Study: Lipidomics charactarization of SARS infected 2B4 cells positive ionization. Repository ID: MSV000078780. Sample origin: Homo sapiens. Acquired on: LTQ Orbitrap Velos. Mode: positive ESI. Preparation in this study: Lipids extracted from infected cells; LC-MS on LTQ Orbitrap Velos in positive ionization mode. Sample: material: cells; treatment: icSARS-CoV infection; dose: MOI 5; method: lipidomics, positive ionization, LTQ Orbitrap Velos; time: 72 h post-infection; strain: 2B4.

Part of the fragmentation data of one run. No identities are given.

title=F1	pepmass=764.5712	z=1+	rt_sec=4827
184.0775 31
184.9202 11
378.3142 32
465.4492 15
493.4503 38
579.6286 19
584.6948 11
623.5654 100
705.5726 19
746.6572 30

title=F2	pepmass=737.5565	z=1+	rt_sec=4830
184.0302 25
263.1911 100
265.2911 22
475.3396 46
591.7542 17
601.6270 28
613.6343 23
663.4868 38
719.6735 23
720.4787 18

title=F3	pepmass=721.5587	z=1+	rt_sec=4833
184.0201 100
185.0706 15
580.5138 6
595.4187 38
597.6320 13
601.3176 4
606.4853 33
661.5975 21
704.4108 36
721.5491 9

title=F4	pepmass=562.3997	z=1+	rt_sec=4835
255.2368 21
261.2625 19
280.2520 59
311.3097 18
425.3350 21
502.4498 34
526.7245 34
528.0429 26
544.2960 57
545.5568 100

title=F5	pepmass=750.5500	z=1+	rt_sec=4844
361.3190 17
364.2531 100
387.3153 42
390.3200 57
392.3564 28
609.6632 16
626.6971 7
707.5720 10
732.5955 34
733.5859 5

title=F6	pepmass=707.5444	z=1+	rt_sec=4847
184.0638 100
185.0333 26
561.6289 3
580.5056 4
581.4907 7
583.6605 3
651.4218 4
689.4921 10
690.3758 5

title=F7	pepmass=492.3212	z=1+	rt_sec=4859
372.9639 3
417.4309 6
432.3308 4
436.2978 18
440.5151 5
446.4516 5
457.2362 10
474.2369 32
475.3018 100
483.4279 7

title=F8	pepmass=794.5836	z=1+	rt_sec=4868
184.0380 82
495.5565 16
521.5819 26
523.5804 45
535.4609 15
549.6241 30
614.6971 12
653.5995 100
735.6603 63
776.7380 14

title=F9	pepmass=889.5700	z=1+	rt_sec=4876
283.0063 54
284.1323 13
487.4288 12
505.3595 38
590.6392 31
604.9399 25
607.6909 38
629.6341 100
758.6455 69
871.6219 26

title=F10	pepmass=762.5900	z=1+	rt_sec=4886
184.0152 100
185.0598 25
186.0442 12
378.3496 6
577.5608 23
621.5893 5
744.5754 4

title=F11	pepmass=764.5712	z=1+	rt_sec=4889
184.1218 14
378.3170 14
387.2917 10
493.4915 10
521.4688 13
579.6164 9
623.5145 100
705.5222 13
746.5046 12
747.4451 8

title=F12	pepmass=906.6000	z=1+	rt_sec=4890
577.6461 48
605.7003 100
607.7760 94
633.6113 45
635.7040 30
646.5797 54
747.5907 26
821.6697 88
888.6414 36
889.7957 26
